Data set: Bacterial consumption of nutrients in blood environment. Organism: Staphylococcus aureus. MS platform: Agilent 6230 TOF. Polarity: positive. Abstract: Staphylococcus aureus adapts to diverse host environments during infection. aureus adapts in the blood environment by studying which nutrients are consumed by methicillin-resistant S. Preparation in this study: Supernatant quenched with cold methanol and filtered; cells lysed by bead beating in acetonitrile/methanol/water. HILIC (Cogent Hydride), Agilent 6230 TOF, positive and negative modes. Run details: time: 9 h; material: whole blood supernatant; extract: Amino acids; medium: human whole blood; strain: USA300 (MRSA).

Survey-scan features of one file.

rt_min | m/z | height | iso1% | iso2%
1.72 | 109.075 | 7.6e4 | - | -
1.79 | 74.087 | 5.1e5 | - | -
1.79 | 367.231 | 1.8e5 | 28 | 5
1.79 | 353.215 | 7.9e4 | 27 | 8
1.79 | 484.251 | 4.9e4 | - | -
1.82 | 61.031 | 1.3e7 | 2 | -
1.82 | 76.066 | 5.7e5 | 4 | -
1.82 | 122.046 | 1.2e5 | - | -
1.82 | 228.124 | 4.7e4 | - | -
1.86 | 409.177 | 1.2e5 | - | -
1.91 | 652.247 | 7.1e4 | 32 | 14
1.92 | 539.206 | 5.4e4 | 30 | -
1.99 | 61.030 | 1.3e7 | 2 | -
1.99 | 119.069 | 9.1e6 | 6 | -
1.99 | 102.054 | 2.5e6 | 5 | -
1.99 | 149.081 | 1.1e5 | - | -
1.99 | 177.112 | 8.4e4 | - | -
1.99 | 484.248 | 4.2e4 | 32 | -
1.99 | 186.210 | 4.1e4 | 16 | -
2.01 | 76.065 | 6.0e5 | 4 | -
2.01 | 107.069 | 1.3e5 | - | -
2.01 | 162.066 | 1.2e5 | - | -
2.01 | 353.213 | 7.3e4 | 26 | 7
2.01 | 135.064 | 7.1e4 | - | -
2.01 | 496.278 | 5.1e4 | 31 | -
2.02 | 258.076 | 4.5e4 | - | -
2.04 | 367.230 | 1.6e5 | 26 | -
2.04 | 409.175 | 1.3e5 | 26 | 20
2.04 | 179.082 | 4.9e4 | - | -
2.12 | 273.087 | 7.9e5 | 14 | 1
2.12 | 334.085 | 2.4e5 | 14 | 7
2.17 | 395.083 | 8.1e4 | 15 | 14
2.17 | 139.079 | 5.7e4 | 10 | -
2.19 | 100.076 | 2.9e6 | - | -
2.19 | 158.120 | 5.0e5 | 10 | -
2.19 | 141.102 | 3.0e5 | 9 | -
2.19 | 199.147 | 2.6e5 | 14 | -
2.21 | 160.134 | 9.0e4 | - | -
2.21 | 258.109 | 4.2e4 | - | -
2.22 | 157.027 | 6.9e5 | 5 | -
2.22 | 98.984 | 4.7e5 | - | -
2.22 | 198.049 | 2.5e5 | 7 | -
2.22 | 409.186 | 2.0e5 | 23 | 20
2.22 | 353.124 | 1.9e5 | 20 | 19
2.22 | 215.071 | 1.1e5 | - | -
2.22 | 146.116 | 6.5e4 | - | -
2.22 | 140.011 | 5.2e4 | - | -
2.22 | 466.115 | 5.1e4 | 27 | 60
2.22 | 410.052 | 4.1e4 | 22 | -
2.24 | 159.039 | 7.0e4 | - | -
2.24 | 496.286 | 5.6e4 | 32 | 8
2.24 | 212.106 | 5.0e4 | - | -
2.27 | 397.214 | 5.3e4 | 25 | -
2.31 | 179.095 | 6.7e4 | - | -
2.32 | 137.046 | 3.1e6 | 7 | -
2.32 | 273.088 | 1.3e6 | 15 | 2
2.32 | 178.074 | 4.5e5 | - | -
2.32 | 195.090 | 4.1e5 | 12 | -
2.32 | 183.090 | 7.8e4 | - | -
2.32 | 261.134 | 4.6e4 | - | -
2.32 | 295.070 | 3.9e4 | - | -
2.34 | 197.106 | 7.4e4 | - | -
2.34 | 266.201 | 6.7e4 | 19 | -
2.34 | 210.137 | 6.5e4 | - | -
2.39 | 262.064 | 8.0e4 | 14 | -
2.42 | 153.067 | 9.2e4 | - | -
2.42 | 79.021 | 5.9e4 | - | -
2.44 | 126.022 | 1.9e5 | 4 | 5
2.44 | 251.040 | 9.8e4 | - | -
2.44 | 167.050 | 7.8e4 | 7 | -
2.44 | 184.067 | 5.8e4 | - | -
2.44 | 224.001 | 4.0e4 | - | -
2.47 | 89.063 | 6.3e4 | - | -
2.49 | 212.106 | 1.1e5 | 15 | -
2.52 | 119.099 | 7.3e5 | - | -
2.52 | 133.091 | 7.2e4 | - | -
2.52 | 148.127 | 4.4e4 | - | -
2.54 | 59.056 | 4.2e6 | - | -
2.54 | 117.092 | 2.4e6 | - | -
2.54 | 88.075 | 2.0e5 | - | -
2.54 | 84.080 | 1.8e5 | - | -
2.54 | 75.044 | 9.7e4 | - | -
2.54 | 143.118 | 8.0e4 | - | -
2.59 | 105.089 | 2.6e5 | - | -
2.59 | 120.102 | 2.2e5 | - | -
2.59 | 122.092 | 1.6e5 | - | -
2.59 | 129.102 | 7.6e4 | - | -
2.59 | 147.104 | 6.1e4 | - | -
2.61 | 338.345 | 2.0e5 | 26 | -
2.61 | 282.282 | 1.0e5 | - | -
2.62 | 482.319 | 8.1e4 | 28 | -
2.67 | 153.067 | 1.1e5 | 9 | -
2.69 | 79.021 | 7.2e4 | - | -
2.69 | 199.110 | 5.3e4 | - | -
2.69 | 216.100 | 5.1e4 | - | -
2.69 | 227.178 | 4.4e4 | - | -
2.74 | 126.022 | 2.2e5 | 4 | 6
2.74 | 251.040 | 1.3e5 | 9 | 10
2.74 | 167.050 | 9.4e4 | 8 | 6
2.74 | 184.066 | 6.4e4 | - | -
2.77 | 378.196 | 7.1e4 | - | -
2.79 | 106.086 | 1.2e5 | - | -
2.81 | 537.538 | 4.0e4 | 42 | -
2.82 | 484.260 | 5.3e4 | - | -
2.86 | 60.045 | 1.0e7 | - | -
2.86 | 118.086 | 4.9e6 | - | -
2.86 | 101.071 | 1.6e6 | - | -
2.89 | 148.098 | 7.3e4 | - | -
2.89 | 438.302 | 3.9e4 | 28 | -
2.91 | 144.049 | 6.7e4 | - | -
2.92 | 133.092 | 6.2e4 | - | -
2.92 | 148.129 | 4.2e4 | - | -
2.94 | 134.082 | 4.7e4 | - | -
2.97 | 380.260 | 4.2e4 | - | -
2.99 | 482.324 | 1.2e5 | 28 | -
2.99 | 502.296 | 7.7e4 | 29 | -
3.00 | 258.221 | 1.2e5 | - | -
3.00 | 185.131 | 1.0e5 | 12 | -
3.00 | 525.271 | 6.7e4 | - | -
3.02 | 314.289 | 5.2e4 | 24 | -
3.05 | 480.312 | 1.1e5 | 25 | -
3.05 | 133.088 | 5.6e4 | - | -
3.12 | 478.296 | 1.2e5 | 28 | -
3.17 | 454.297 | 8.9e4 | 27 | -
3.29 | 482.277 | 4.2e4 | - | -
3.32 | 380.260 | 7.1e4 | - | -
3.34 | 258.221 | 1.2e5 | 17 | -
3.34 | 185.131 | 9.5e4 | 14 | -
3.34 | 314.290 | 4.5e4 | 23 | -
3.35 | 207.114 | 5.1e4 | 13 | -
3.42 | 547.253 | 4.4e4 | - | -
3.72 | 399.310 | 5.2e4 | - | -
3.72 | 278.215 | 4.4e4 | - | -
3.74 | 383.151 | 2.7e5 | 23 | -
3.74 | 124.086 | 7.8e4 | - | -
3.74 | 443.339 | 5.0e4 | - | -
3.77 | 162.079 | 1.5e5 | - | -
3.82 | 194.120 | 5.2e4 | 23 | -
3.85 | 267.082 | 6.5e4 | - | -
3.87 | 245.100 | 4.5e4 | - | -
3.87 | 394.356 | 4.3e4 | - | -
3.92 | 527.162 | 7.6e4 | 22 | -
3.94 | 847.551 | 6.2e4 | 50 | 16
3.99 | 171.187 | 1.6e5 | - | -
3.99 | 121.016 | 4.1e4 | - | -
4.04 | 188.203 | 5.6e4 | - | -
4.09 | 294.211 | 4.1e4 | - | -
4.10 | 130.159 | 3.1e6 | 10 | -
4.10 | 183.164 | 4.1e4 | - | -
4.10 | 239.228 | 4.1e4 | 16 | 34
4.12 | 378.197 | 6.0e4 | - | -
4.12 | 368.245 | 5.8e4 | - | -
4.12 | 532.400 | 4.8e4 | 42 | -
4.17 | 367.242 | 2.2e5 | - | -
4.22 | 828.551 | 4.1e4 | 52 | -
4.24 | 806.569 | 2.4e5 | 47 | -
4.25 | 475.329 | 1.5e5 | 36 | 8
4.25 | 453.347 | 6.1e4 | 30 | -
4.27 | 808.584 | 1.5e5 | 47 | -
4.29 | 148.044 | 4.0e5 | 8 | 5
4.29 | 189.071 | 9.7e4 | 13 | 7
4.34 | 527.163 | 4.7e4 | - | -
4.37 | 782.571 | 8.3e5 | 47 | -
4.39 | 804.552 | 1.9e5 | 52 | -
4.39 | 635.343 | 5.8e4 | 39 | -
4.40 | 820.530 | 4.7e4 | 48 | -
4.40 | 794.600 | 4.6e4 | 52 | -
4.45 | 657.325 | 4.2e5 | 34 | 8
4.45 | 784.584 | 3.4e5 | 40 | -
4.45 | 756.554 | 6.4e4 | 49 | -
4.54 | 758.572 | 9.2e5 | 46 | -
4.54 | 453.347 | 6.6e4 | 32 | -
4.54 | 134.028 | 5.1e4 | - | -
4.55 | 475.329 | 1.5e5 | - | -
4.57 | 144.983 | 4.6e4 | - | -
4.64 | 796.531 | 7.6e4 | 44 | -
4.67 | 780.553 | 3.7e5 | 47 | -
4.70 | 516.247 | 6.5e4 | 42 | 10
4.74 | 140.077 | 4.0e4 | - | -
4.75 | 76.076 | 1.6e6 | - | -
4.79 | 122.058 | 2.2e6 | 6 | -
4.79 | 81.031 | 8.4e5 | - | -
4.79 | 146.070 | 2.9e5 | - | -
4.79 | 173.080 | 8.2e4 | - | -
4.80 | 163.086 | 4.1e5 | - | -
4.80 | 180.101 | 1.9e5 | - | -
4.82 | 77.078 | 6.6e4 | - | -
4.87 | 152.064 | 5.1e4 | - | -
4.89 | 105.042 | 2.4e6 | - | -
4.89 | 174.041 | 6.0e4 | - | -
4.89 | 57.020 | 4.9e4 | - | -
4.90 | 415.046 | 4.4e4 | - | -
4.94 | 139.074 | 5.2e5 | - | -
4.94 | 106.045 | 1.3e5 | - | -
4.94 | 426.361 | 1.3e5 | 29 | -
4.95 | 134.117 | 1.1e5 | - | -
4.95 | 471.109 | 4.2e4 | - | -
4.97 | 400.345 | 1.0e5 | 28 | -
4.97 | 424.348 | 9.4e4 | 31 | -
4.99 | 97.005 | 1.1e5 | - | -
5.04 | 79.990 | 1.7e5 | - | -
5.04 | 537.397 | 9.4e4 | - | -
5.04 | 138.037 | 5.3e4 | - | -
5.09 | 328.144 | 5.0e4 | - | -
5.12 | 265.089 | 1.4e5 | 12 | -
5.12 | 832.583 | 4.3e4 | 51 | -
5.14 | 205.100 | 9.1e5 | 14 | -
5.14 | 760.585 | 2.5e5 | - | -
5.14 | 246.127 | 1.4e5 | - | -
5.14 | 188.072 | 7.6e4 | - | -
5.14 | 263.143 | 7.2e4 | 23 | -
5.14 | 243.057 | 5.8e4 | - | -
5.14 | 176.092 | 4.3e4 | - | -
5.15 | 166.088 | 4.1e6 | 10 | 1
5.15 | 207.115 | 1.1e6 | 15 | -
5.15 | 224.131 | 4.8e5 | 14 | -
5.15 | 120.081 | 2.2e5 | - | -
5.15 | 810.600 | 8.7e4 | 49 | -
5.17 | 134.045 | 1.3e5 | 6 | -
5.19 | 786.601 | 1.8e5 | 47 | 15
5.19 | 409.188 | 1.2e5 | 25 | -
5.19 | 353.125 | 1.1e5 | - | -
5.19 | 761.589 | 1.0e5 | 30 | 7
5.19 | 274.277 | 8.6e4 | 17 | -
5.20 | 240.126 | 8.1e4 | 20 | -
5.20 | 729.591 | 5.7e4 | 51 | 16
5.22 | 182.083 | 7.2e5 | 11 | 1
5.22 | 701.561 | 4.5e5 | 45 | -
5.22 | 723.542 | 2.0e5 | 48 | -
5.22 | 223.110 | 1.8e5 | - | -
5.22 | 136.043 | 4.2e4 | - | -
5.24 | 247.148 | 2.4e6 | 17 | -
5.24 | 725.557 | 1.3e5 | 43 | 17
5.24 | 689.213 | 9.8e4 | 29 | 10
5.24 | 269.128 | 9.8e4 | 20 | -
5.24 | 280.144 | 4.6e4 | 18 | -
5.24 | 316.143 | 3.9e4 | - | -
5.24 | 285.105 | 3.9e4 | - | -
5.25 | 132.102 | 6.1e6 | 8 | -
5.25 | 150.060 | 1.4e6 | 7 | -
5.25 | 190.146 | 8.9e5 | 13 | -
5.25 | 86.096 | 5.8e5 | - | -
5.25 | 703.575 | 3.3e5 | 39 | 11
5.25 | 294.161 | 2.0e5 | - | -
5.25 | 191.087 | 1.8e5 | - | -
5.25 | 675.545 | 1.1e5 | 39 | 13
5.25 | 514.290 | 4.8e4 | - | -
5.25 | 87.094 | 4.6e4 | - | -
5.25 | 689.559 | 4.3e4 | 44 | -
5.25 | 133.032 | 4.1e4 | - | -
5.27 | 173.130 | 2.0e6 | 10 | -
5.27 | 148.063 | 2.3e5 | - | -
5.27 | 360.207 | 1.7e5 | - | -
5.27 | 230.117 | 1.4e5 | - | -
5.27 | 306.196 | 1.4e5 | 19 | -
5.27 | 524.375 | 8.6e4 | 30 | -
5.27 | 138.091 | 7.1e4 | - | -
5.27 | 186.223 | 4.6e4 | - | -
5.29 | 118.086 | 3.6e6 | 6 | -
5.29 | 159.114 | 1.1e6 | 9 | -
5.29 | 104.070 | 5.6e5 | - | -
5.29 | 176.130 | 4.7e5 | - | -
5.29 | 72.081 | 4.7e5 | 5 | -
5.29 | 145.098 | 1.7e5 | - | -
5.29 | 162.110 | 1.1e5 | - | -
5.29 | 58.065 | 8.7e4 | - | -
5.29 | 158.094 | 5.7e4 | - | -
5.29 | 55.054 | 4.5e4 | - | -
5.29 | 449.242 | 4.3e4 | - | -
5.30 | 114.066 | 1.1e6 | 6 | -
5.30 | 227.128 | 7.5e5 | 11 | -
5.30 | 245.139 | 1.6e5 | - | -
5.30 | 172.112 | 1.1e5 | - | -
5.30 | 155.094 | 7.4e4 | - | -
5.30 | 697.526 | 5.3e4 | 46 | -
5.30 | 277.109 | 4.5e4 | - | -
5.30 | 161.097 | 4.4e4 | - | -
5.30 | 433.246 | 4.2e4 | 36 | -
5.32 | 60.056 | 7.6e5 | 2 | -
5.32 | 152.024 | 1.6e5 | - | -
5.32 | 90.055 | 7.1e4 | - | -
5.32 | 289.052 | 5.9e4 | - | -
5.34 | 136.049 | 1.2e6 | 6 | -
5.34 | 249.110 | 1.0e6 | 11 | -
5.34 | 177.077 | 5.0e5 | 8 | -
5.34 | 243.216 | 1.3e5 | 16 | -
5.34 | 362.170 | 9.0e4 | - | -
5.34 | 154.060 | 7.0e4 | - | -
5.34 | 265.085 | 4.5e4 | - | -
5.35 | 130.098 | 3.0e5 | - | -
5.35 | 243.159 | 2.7e5 | 14 | -
5.35 | 165.140 | 1.0e5 | - | -
5.35 | 317.099 | 1.0e5 | - | -
5.35 | 199.126 | 6.0e4 | - | -
5.35 | 214.136 | 4.3e4 | - | -
5.35 | 193.171 | 3.9e4 | - | -
5.37 | 187.158 | 1.2e6 | 11 | -
5.37 | 151.126 | 9.6e4 | - | -
5.39 | 74.097 | 1.0e7 | 5 | -
5.39 | 115.123 | 6.0e5 | 9 | -
5.39 | 132.138 | 2.7e5 | 10 | -
5.39 | 150.129 | 2.3e5 | - | -
5.39 | 218.081 | 5.5e4 | - | -
5.42 | 102.128 | 2.3e5 | 8 | -
5.44 | 122.092 | 8.4e5 | 8 | -
5.50 | 146.071 | 2.0e5 | 9 | -
5.50 | 173.075 | 4.7e4 | - | -
5.55 | 199.993 | 7.5e4 | - | -
5.59 | 430.918 | 8.5e4 | 8 | -
5.59 | 498.905 | 6.8e4 | - | -
5.59 | 566.892 | 5.8e4 | 11 | -
5.59 | 634.878 | 5.3e4 | 12 | -
5.59 | 702.865 | 5.3e4 | 13 | -
5.59 | 770.852 | 4.6e4 | - | -
5.60 | 294.943 | 1.0e5 | - | -
5.65 | 362.930 | 1.0e5 | - | -
5.67 | 546.356 | 2.4e5 | 29 | 6
5.67 | 614.343 | 6.9e4 | 31 | 8
5.67 | 566.325 | 5.1e4 | 35 | -
5.69 | 838.838 | 4.8e4 | - | -
5.74 | 612.327 | 4.1e4 | 31 | -
5.77 | 544.340 | 1.4e5 | 29 | -
5.85 | 542.325 | 2.0e5 | 28 | -
5.87 | 610.312 | 5.4e4 | 33 | -
5.89 | 226.954 | 2.2e5 | - | -
5.92 | 518.326 | 7.6e5 | 27 | 7
5.92 | 722.285 | 3.9e4 | 32 | 9
5.94 | 586.312 | 2.1e5 | 29 | 6
5.94 | 654.299 | 7.6e4 | 29 | 8
5.94 | 496.343 | 6.6e4 | 30 | 6
6.05 | 546.356 | 2.4e5 | 31 | 6
6.05 | 614.343 | 6.7e4 | 29 | 8
6.05 | 566.325 | 5.3e4 | 35 | -
6.14 | 612.327 | 4.5e4 | 34 | -
6.15 | 544.340 | 1.6e5 | 29 | -
6.20 | 173.073 | 5.0e4 | - | -
6.27 | 542.325 | 2.3e5 | 30 | -
6.27 | 610.312 | 6.2e4 | 32 | -
6.34 | 104.107 | 5.0e6 | 8 | 1
6.34 | 518.326 | 8.8e5 | 28 | 7
6.34 | 586.312 | 2.4e5 | 29 | 6
6.34 | 496.343 | 7.6e4 | 27 | 5
6.34 | 722.286 | 4.3e4 | 34 | -
6.35 | 654.299 | 8.3e4 | 31 | 8
6.37 | 60.073 | 5.2e4 | - | -
6.50 | 158.966 | 1.4e5 | - | -
6.55 | 132.004 | 2.6e5 | - | -
6.60 | 173.032 | 1.8e5 | - | -
6.60 | 190.048 | 1.7e5 | - | -
6.62 | 701.496 | 7.1e5 | 40 | 9
6.62 | 149.020 | 1.2e5 | - | -
6.62 | 769.482 | 7.3e4 | 45 | -
6.64 | 173.076 | 7.4e4 | - | -
6.65 | 90.977 | 3.7e5 | 1 | -
6.65 | 106.046 | 1.6e5 | 3 | -
6.75 | 132.076 | 4.9e4 | - | -
7.04 | 701.496 | 7.6e5 | 41 | 10
7.05 | 769.482 | 8.0e4 | 46 | 14
7.07 | 717.469 | 1.1e5 | 42 | 17
7.75 | 242.930 | 6.7e4 | - | -
7.80 | 174.941 | 5.8e4 | - | -
7.83 | 162.113 | 8.7e4 | - | -
8.12 | 156.046 | 5.9e4 | - | -
8.30 | 141.115 | 8.9e4 | - | -
8.37 | 106.952 | 1.5e5 | - | -
8.53 | 81.032 | 1.2e6 | - | -
8.53 | 553.373 | 6.9e4 | - | -
8.60 | 164.995 | 5.0e4 | - | -
8.63 | 105.043 | 3.0e6 | - | -
8.63 | 122.059 | 3.0e6 | 6 | -
8.63 | 139.075 | 7.1e5 | - | -
8.63 | 123.065 | 1.9e5 | - | -
8.82 | 176.015 | 6.5e4 | 11 | 9
8.85 | 391.215 | 4.8e4 | 25 | 12
8.87 | 371.249 | 1.2e5 | 24 | 6
8.87 | 156.046 | 8.9e4 | 16 | -
8.88 | 140.077 | 6.1e4 | - | -
8.90 | 118.094 | 4.8e4 | - | -
8.92 | 484.313 | 4.6e4 | - | -
8.93 | 475.332 | 6.7e4 | 52 | -
8.93 | 927.661 | 5.3e4 | 60 | 17
8.93 | 119.109 | 5.3e4 | - | -
8.95 | 483.320 | 1.8e5 | 55 | -
8.98 | 130.161 | 1.4e6 | 10 | -
8.98 | 254.167 | 9.1e5 | 15 | 2
8.98 | 98.010 | 5.6e4 | - | -
8.98 | 189.056 | 4.8e4 | - | -
9.00 | 164.999 | 5.0e4 | - | -
9.02 | 101.073 | 2.6e5 | - | -
9.02 | 171.189 | 4.3e4 | - | -
9.05 | 254.171 | 9.3e5 | 16 | 2
9.05 | 106.955 | 1.4e5 | - | -
9.07 | 147.983 | 9.7e4 | - | -
9.08 | 229.163 | 6.6e4 | 17 | -
9.13 | 399.128 | 1.2e5 | - | -
9.23 | 162.084 | 5.3e4 | - | -
9.25 | 190.920 | 5.3e4 | - | -
9.27 | 122.920 | 2.6e5 | - | -
9.27 | 164.989 | 4.4e4 | - | -
9.28 | 122.930 | 2.4e5 | - | -
